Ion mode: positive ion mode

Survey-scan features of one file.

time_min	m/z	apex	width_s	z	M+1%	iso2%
16.52	717.696	2.1e1	4	-	-	-
16.52	102.077	1.8e1	5	-	-	-
16.52	686.633	5.6e1	14	-	-	-
16.52	535.486	3.0e1	9	-	-	-
16.52	519.446	2.5e1	7	-	-	-
16.52	341.256	1.5e1	3	-	-	-
16.52	575.379	1.4e1	3	-	-	-
16.53	678.658	6.5e1	3	-	-	-
16.53	661.616	5.4e1	4	-	-	-
16.53	614.552	4.8e1	4	-	-	-
16.53	569.567	4.4e1	5	-	-	-
16.53	705.495	4.4e1	5	-	-	-
16.53	313.229	1.9e1	6	-	-	-
16.54	646.608	8.2e1	11	-	-	-
16.54	674.638	5.6e1	15	-	-	-
16.54	518.459	3.5e1	4	-	-	-
16.54	186.146	1.5e1	6	-	-	-
16.55	551.515	4.8e1	5	-	-	-
16.55	906.743	4.4e1	8	-	-	-
16.55	583.575	4.3e1	14	-	-	-
16.55	716.685	3.6e1	5	-	-	-
16.55	559.467	3.4e1	5	-	-	-
16.55	105.950	1.7e1	6	-	-	-
16.55	756.706	1.6e1	17	-	-	-
16.56	430.906	8.2e1	11	-	-	-
16.56	265.957	6.6e1	13	-	-	-
16.56	706.684	3.9e1	9	-	-	-
16.56	537.503	3.9e1	8	-	-	-
16.56	532.470	3.6e1	13	-	-	-
16.56	507.452	1.8e1	7	-	-	-
16.56	450.391	1.4e1	5	-	-	-
16.57	621.588	6.3e1	9	-	-	-
16.57	609.588	5.9e1	16	-	-	-
16.57	663.632	5.2e1	6	-	-	-
16.57	692.682	5.2e1	16	-	-	-
16.57	617.562	4.7e1	8	-	-	-
16.57	572.502	3.9e1	9	-	-	-
16.57	566.873	3.6e1	5	-	-	-
16.57	634.859	3.5e1	17	-	-	-
16.57	675.650	3.5e1	5	-	-	-
16.57	770.790	3.0e1	8	-	-	-
16.57	598.499	3.0e1	6	-	-	-
16.57	449.356	2.0e1	8	-	-	-
16.57	520.476	4.4e1	4	-	-	-
16.57	657.580	4.3e1	7	-	-	-
16.57	589.513	4.2e1	5	-	-	-
16.57	572.490	3.8e1	10	-	-	-
16.57	712.652	3.7e1	5	-	-	-
16.57	338.334	3.3e1	8	-	-	-
16.58	144.979	8.2e1	30	-	-	-
16.58	157.079	7.8e1	5	-	-	-
16.58	158.961	6.8e1	35	-	-	-
16.58	678.667	5.5e1	4	-	-	-
16.58	539.518	4.2e1	6	-	-	-
16.58	583.582	3.5e1	5	-	-	-
16.58	742.697	2.5e1	9	-	-	-
16.59	562.519	7.6e1	4	-	-	-
16.59	616.560	7.5e1	10	-	-	-
16.59	638.637	7.4e1	7	-	-	-
16.59	607.572	5.7e1	11	-	-	-
16.59	510.484	5.3e1	4	-	-	-
16.59	584.589	4.1e1	5	-	-	-
16.59	546.480	3.7e1	4	-	-	-
16.59	587.521	3.5e1	5	-	-	-
16.59	705.699	3.1e1	5	-	-	-
16.59	506.458	3.1e1	3	-	-	-
16.60	678.656	5.5e1	5	-	-	-
16.60	690.661	4.8e1	9	-	-	-
16.60	560.505	4.5e1	5	-	-	-
16.60	569.556	4.2e1	6	-	-	-
16.60	558.492	3.2e1	7	-	-	-
16.60	469.911	2.8e1	15	-	-	-
16.60	537.895	2.3e1	6	-	-	-
16.60	605.888	1.8e1	10	-	-	-
16.60	357.247	1.7e1	4	-	-	-
16.61	633.594	6.6e1	6	-	-	-
16.61	674.623	6.5e1	4	-	-	-
16.61	624.621	5.9e1	3	-	-	-
16.61	686.646	4.6e1	8	-	-	-
16.61	496.470	4.1e1	15	-	-	-
16.61	115.082	3.3e1	11	-	-	-
16.61	547.477	3.0e1	3	-	-	-
16.61	129.987	3.0e1	10	-	-	-
16.61	699.644	2.9e1	4	-	-	-
16.62	605.565	7.5e1	10	-	-	-
16.62	647.592	5.9e1	4	-	-	-
16.62	577.533	5.0e1	13	-	-	-
16.62	549.497	3.7e1	6	-	-	-
16.62	702.852	3.2e1	18	-	-	-
16.62	542.544	2.9e1	7	-	-	-
16.62	711.647	2.5e1	3	-	-	-
16.62	518.454	2.4e1	8	-	-	-
16.62	713.635	2.2e1	6	-	-	-
16.62	588.533	7.1e1	25	-	-	-
16.62	526.524	6.0e1	8	-	-	-
16.62	595.577	5.9e1	6	-	-	-
16.62	628.555	5.1e1	4	-	-	-
16.62	520.471	4.8e1	9	-	-	-
16.62	720.698	3.0e1	5	-	-	-
16.62	523.490	2.6e1	7	-	-	-
16.62	491.402	2.4e1	10	-	-	-
16.62	470.460	2.0e1	4	-	-	-
16.63	676.655	5.4e1	4	-	-	-
16.63	669.569	3.6e1	4	-	-	-
16.63	525.506	3.1e1	6	-	-	-
16.63	751.737	1.7e1	3	-	-	-
16.64	672.632	5.4e1	10	-	-	-
16.64	905.727	5.0e1	9	-	-	-
16.64	522.494	4.8e1	6	-	-	-
16.64	651.637	4.5e1	13	-	-	-
16.64	656.571	4.5e1	3	-	-	-
16.64	795.581	2.9e1	6	-	-	-
16.64	728.692	2.7e1	8	-	-	-
16.64	537.906	1.7e1	6	-	-	-
16.64	243.939	1.7e1	5	-	-	-
16.64	313.218	1.7e1	7	-	-	-
16.65	635.603	6.7e1	12	-	-	-
16.65	565.527	5.1e1	7	-	-	-
16.65	692.684	4.8e1	4	-	-	-
16.65	362.920	4.7e1	30	-	-	-
16.65	671.588	3.9e1	4	-	-	-
16.66	644.588	6.5e1	9	-	-	-
16.66	540.537	6.0e1	5	-	-	-
16.66	642.576	5.0e1	4	-	-	-
16.66	673.614	3.7e1	7	-	-	-
16.66	498.491	3.4e1	7	-	-	-
16.66	170.088	1.5e1	5	-	-	-
16.67	704.687	4.7e1	6	-	-	-
16.67	677.653	3.9e1	3	-	-	-
16.67	716.691	3.9e1	3	-	-	-
16.67	907.734	1.8e1	6	-	-	-
16.68	694.692	3.7e1	4	-	-	-
16.68	498.890	3.7e1	10	-	-	-
16.68	698.631	3.5e1	7	-	-	-
16.68	629.551	3.5e1	9	-	-	-
16.68	480.433	2.3e1	4	-	-	-
16.68	436.338	5.9e1	4	-	-	-
16.68	714.671	2.8e1	4	-	-	-
16.68	530.447	2.6e1	6	-	-	-
16.68	427.293	2.2e1	3	-	-	-
16.68	401.924	2.1e1	3	-	-	-
16.68	447.893	1.7e1	9	-	-	-
16.68	557.453	1.5e1	3	-	-	-
16.69	610.171	6.8e1	9	-	-	-
16.69	676.644	5.8e1	3	-	-	-
16.69	688.652	5.7e1	8	-	-	-
16.69	546.484	5.0e1	8	-	-	-
16.69	279.151	4.5e1	4	-	-	-
16.69	611.172	4.5e1	4	-	-	-
16.69	539.509	3.9e1	8	-	-	-
16.69	685.414	3.2e1	7	-	-	-
16.69	167.027	3.0e1	3	-	-	-
16.70	562.513	7.1e1	4	-	-	-
16.70	783.549	6.7e1	3	-	-	-
16.70	146.978	3.7e1	25	-	-	-
16.70	507.449	2.3e1	7	-	-	-
16.70	326.866	1.7e1	7	-	-	-
16.70	488.401	1.4e1	4	-	-	-
16.71	616.563	7.3e1	5	-	-	-
16.71	663.644	4.3e1	7	-	-	-
16.71	684.622	4.1e1	11	-	-	-
16.71	547.471	3.8e1	5	-	-	-
16.71	613.511	2.8e1	3	-	-	-
16.71	683.589	2.5e1	4	-	-	-
16.71	669.571	2.1e1	5	-	-	-
16.71	527.532	2.1e1	6	-	-	-
16.72	574.516	6.0e1	6	-	-	-
16.72	579.547	5.8e1	14	-	-	-
16.72	645.582	5.7e1	11	-	-	-
16.72	656.583	5.1e1	4	-	-	-
16.72	784.542	3.9e1	3	-	-	-
16.72	111.018	2.5e1	3	-	-	-
16.73	638.627	7.0e1	6	-	-	-
16.73	265.956	6.4e1	13	-	-	-
16.73	696.634	4.4e1	5	-	-	-
16.73	597.593	4.1e1	3	-	-	-
16.73	661.616	4.1e1	3	-	-	-
16.73	716.675	3.3e1	4	-	-	-
16.73	514.510	2.9e1	4	-	-	-
16.73	103.951	2.6e1	7	-	-	-
16.73	519.452	2.4e1	6	-	-	-
16.73	718.708	4.0e1	4	-	-	-
16.73	521.472	3.3e1	8	-	-	-
16.73	599.504	3.1e1	4	-	-	-
16.73	877.827	1.7e1	6	-	-	-
16.74	430.906	7.9e1	14	-	-	-
16.74	144.981	7.4e1	7	-	-	-
16.74	535.492	3.1e1	4	-	-	-
16.74	509.473	2.6e1	11	-	-	-
16.74	802.778	2.3e1	5	-	-	-
16.75	657.578	3.8e1	5	-	-	-
16.75	697.617	3.6e1	8	-	-	-
16.75	671.584	3.5e1	5	-	-	-
16.75	338.330	3.0e1	8	-	-	-
16.75	482.452	2.9e1	10	-	-	-
16.75	427.294	2.6e1	4	-	-	-
16.75	612.650	2.5e1	5	-	-	-
16.75	421.318	2.3e1	6	-	-	-
16.76	658.604	7.1e1	7	-	-	-
16.76	406.324	6.0e1	4	-	-	-
16.76	635.610	5.6e1	7	-	-	-
16.76	628.572	5.2e1	4	-	-	-
16.76	601.529	4.3e1	5	-	-	-
16.76	712.647	3.6e1	3	-	-	-
16.76	770.829	2.9e1	5	-	-	-
16.77	662.638	8.0e1	11	-	-	-
16.77	595.585	6.0e1	8	-	-	-
16.77	906.745	4.9e1	6	-	-	-
16.77	685.624	3.3e1	6	-	-	-
16.77	469.914	2.9e1	6	-	-	-
16.77	537.903	1.7e1	3	-	-	-
16.78	638.641	8.0e1	10	-	-	-
16.78	567.545	6.2e1	14	-	-	-
16.78	643.581	4.2e1	4	-	-	-
16.78	436.343	2.7e1	9	-	-	-
16.78	464.407	1.8e1	5	-	-	-
16.79	526.523	5.7e1	8	-	-	-
16.79	362.915	5.4e1	6	-	-	-
16.79	663.631	5.0e1	3	-	-	-
16.79	510.483	5.0e1	8	-	-	-
16.79	566.876	4.1e1	3	-	-	-
16.79	585.496	2.9e1	5	-	-	-
16.79	711.624	2.0e1	6	-	-	-
16.79	470.462	1.8e1	8	-	-	-
16.79	870.758	1.7e1	6	-	-	-
16.79	603.545	6.5e1	19	-	-	-
16.79	581.564	6.1e1	18	-	-	-
16.79	560.504	5.6e1	9	-	-	-
16.79	666.650	5.5e1	5	-	-	-
16.79	661.629	4.8e1	4	-	-	-
16.79	539.519	4.0e1	9	-	-	-
16.79	498.490	2.8e1	3	-	-	-
16.80	652.646	6.8e1	7	-	-	-
16.80	593.559	6.2e1	4	-	-	-
16.80	629.559	5.1e1	6	-	-	-
16.80	600.538	4.8e1	6	-	-	-
16.80	537.499	4.4e1	11	-	-	-
16.80	701.657	3.5e1	3	-	-	-
16.80	641.560	3.3e1	4	-	-	-
16.80	705.651	3.3e1	3	-	-	-
16.80	611.618	2.9e1	6	-	-	-
16.80	480.436	2.6e1	8	-	-	-
16.80	719.616	2.2e1	4	-	-	-
16.80	773.778	1.9e1	5	-	-	-
16.80	545.473	1.9e1	5	-	-	-
16.80	136.014	1.7e1	5	-	-	-
16.80	500.512	1.6e1	5	-	-	-
16.80	111.013	1.5e1	4	-	-	-
16.81	565.537	5.2e1	7	-	-	-
16.81	143.066	3.5e1	18	-	-	-
16.81	671.611	3.4e1	3	-	-	-
16.81	720.684	3.4e1	6	-	-	-
16.81	129.985	2.7e1	9	-	-	-
16.81	699.626	2.4e1	6	-	-	-
16.81	481.426	1.5e1	4	-	-	-
16.82	650.629	8.2e1	5	1	62	-
16.82	647.597	5.8e1	15	-	-	-
16.82	589.525	5.0e1	11	-	-	-
16.82	690.660	5.0e1	4	1	62	-
16.82	702.661	4.8e1	6	-	-	-
16.82	625.632	3.8e1	6	-	-	-
16.82	556.554	3.4e1	6	-	-	-
16.82	518.447	2.7e1	10	-	-	-
16.82	357.261	1.6e1	4	-	-	-
16.82	513.502	1.5e1	5	-	-	-
16.83	624.615	7.2e1	5	-	-	-
16.83	704.667	4.6e1	4	-	-	-
16.83	587.499	4.2e1	7	-	-	-
16.83	795.595	4.1e1	5	1	74	-
16.83	511.489	2.7e1	8	-	-	-
16.84	554.551	7.7e1	11	-	-	-
16.84	630.568	6.8e1	7	-	-	-
16.84	631.578	5.4e1	7	-	-	-
16.84	692.680	5.2e1	7	-	-	-
16.84	629.549	4.2e1	5	-	-	-
16.84	496.472	4.0e1	14	-	-	-
16.84	494.457	3.3e1	10	-	-	-
16.84	341.256	2.5e1	4	-	-	-
16.84	548.509	6.8e1	6	-	-	-
16.84	605.562	6.4e1	13	-	-	-
16.84	657.586	4.5e1	6	-	-	-
16.84	669.582	3.4e1	6	-	-	-
16.84	654.554	2.6e1	4	-	-	-
16.85	678.662	7.3e1	8	-	-	-
16.85	644.596	7.3e1	4	-	-	-
16.85	534.484	5.7e1	13	-	-	-
16.85	617.558	5.5e1	14	-	-	-
16.85	506.456	4.3e1	13	-	-	-
16.86	659.602	5.4e1	14	-	-	-
16.86	683.599	3.8e1	7	-	-	-
16.87	602.541	6.1e1	6	-	-	-
16.87	728.682	3.9e1	3	-	-	-
16.87	487.355	2.7e1	2	-	-	-
16.87	516.432	2.3e1	3	-	-	-
16.87	441.327	2.0e1	6	-	-	-
16.88	574.515	5.9e1	4	-	-	-
16.88	679.642	5.5e1	6	-	-	-
16.88	696.641	3.4e1	4	-	-	-
16.88	559.487	3.0e1	10	-	-	-
16.88	511.479	2.5e1	4	-	-	-
16.88	341.250	2.3e1	5	-	-	-
16.88	170.092	1.6e1	11	-	-	-
16.89	524.507	6.7e1	3	-	-	-
16.89	414.266	6.5e1	5	-	-	-
16.89	623.611	5.8e1	9	-	-	-
16.89	656.583	5.7e1	7	-	-	-
16.89	686.629	5.2e1	10	-	-	-
16.89	560.505	5.1e1	6	-	-	-
16.89	583.567	4.2e1	3	-	-	-
16.89	498.488	3.7e1	3	-	-	-
16.89	482.462	2.7e1	4	-	-	-
16.89	773.627	1.8e1	3	-	-	-
16.90	586.506	3.9e1	7	-	-	-
16.90	572.493	3.7e1	5	-	-	-
16.90	355.272	2.6e1	5	-	-	-
16.90	495.449	2.4e1	5	-	-	-
16.90	500.495	2.3e1	4	-	-	-
16.90	470.459	2.2e1	8	-	-	-
16.90	430.901	8.1e1	11	-	-	-
16.90	541.105	7.5e1	5	1	48	48
16.90	567.557	5.6e1	4	-	-	-
16.90	691.678	3.9e1	4	-	-	-
16.90	525.501	3.5e1	2	-	-	-
16.90	695.713	1.8e1	4	-	-	-
16.91	537.156	6.9e1	5	-	-	-
16.91	609.590	6.6e1	6	-	-	-
16.91	600.540	5.0e1	3	-	-	-
16.91	670.612	5.0e1	5	-	-	-
16.91	661.631	4.7e1	4	-	-	-
16.91	587.522	4.3e1	3	-	-	-
16.91	550.167	3.8e1	3	-	-	-
16.91	584.585	3.2e1	4	-	-	-
16.91	699.642	3.0e1	4	-	-	-
16.91	129.982	2.8e1	4	-	-	-
16.91	443.321	2.4e1	4	-	-	-
16.91	478.410	1.9e1	2	-	-	-
16.91	537.879	1.7e1	4	-	-	-
16.92	602.547	7.9e1	36	-	-	-
16.92	619.578	7.3e1	5	-	-	-
16.92	658.609	7.1e1	18	-	-	-
16.92	526.515	6.2e1	3	-	-	-
16.92	605.568	6.1e1	4	-	-	-
16.92	589.535	4.8e1	3	-	-	-
16.92	628.553	4.7e1	4	-	-	-
16.92	549.488	4.3e1	5	-	-	-
16.92	570.575	4.0e1	8	-	-	-
16.92	561.509	3.9e1	5	-	-	-
16.92	634.848	3.7e1	5	-	-	-
16.92	627.530	3.3e1	4	-	-	-
16.92	528.525	3.0e1	5	-	-	-
16.92	513.502	1.8e1	5	-	-	-
16.92	476.389	1.5e1	4	-	-	-
16.93	644.585	6.8e1	5	-	-	-
16.93	265.959	6.7e1	10	-	-	-
16.93	637.621	5.8e1	5	-	-	-
16.93	642.572	5.5e1	8	-	-	-
16.93	556.567	3.9e1	9	-	-	-
16.93	655.578	3.9e1	8	-	-	-
16.93	532.465	3.8e1	6	-	-	-
16.93	573.505	3.4e1	6	-	-	-
16.93	742.689	2.7e1	7	-	-	-
16.93	579.361	1.5e1	3	-	-	-
16.93	197.970	1.4e1	5	-	-	-
16.94	676.651	8.2e1	11	-	-	-
16.94	562.521	7.8e1	8	-	-	-
16.94	905.738	7.1e1	16	-	-	-
16.94	652.653	6.5e1	8	1	38	-
16.94	651.644	5.7e1	10	-	-	-
16.94	702.654	4.9e1	4	-	-	-
16.94	657.579	4.4e1	8	-	-	-
16.94	597.601	4.4e1	11	-	-	-
16.94	136.018	1.8e1	8	-	-	-
16.95	553.538	5.1e1	3	-	-	-
16.95	591.558	4.9e1	4	-	-	-
16.95	575.510	4.6e1	14	-	-	-
16.95	626.549	4.1e1	7	-	-	-
16.95	535.478	3.5e1	3	-	-	-
16.95	498.495	3.4e1	5	-	-	-
16.95	708.491	2.2e1	5	-	-	-
16.95	454.425	1.6e1	5	-	-	-
16.95	638.635	6.8e1	3	-	-	-
16.95	554.550	6.6e1	5	-	-	-
16.95	617.554	5.1e1	3	-	-	-
16.95	637.633	4.7e1	7	-	-	-
16.95	498.892	4.4e1	15	-	-	-
16.95	718.678	3.7e1	8	-	-	-
16.95	705.659	3.5e1	6	-	-	-
16.95	669.594	3.3e1	6	-	-	-
16.95	802.760	2.8e1	7	-	-	-
16.95	701.661	2.6e1	5	-	-	-
16.95	663.436	2.6e1	5	-	-	-
16.95	447.888	2.1e1	7	-	-	-
16.95	509.465	2.1e1	4	-	-	-
16.96	630.580	8.1e1	3	-	-	-
16.96	656.592	6.2e1	5	-	-	-
16.96	672.621	5.9e1	5	-	-	-
16.96	652.640	5.6e1	9	-	-	-
16.96	649.609	5.6e1	7	-	-	-
16.96	730.695	3.5e1	3	-	-	-
16.96	518.448	2.9e1	3	-	-	-
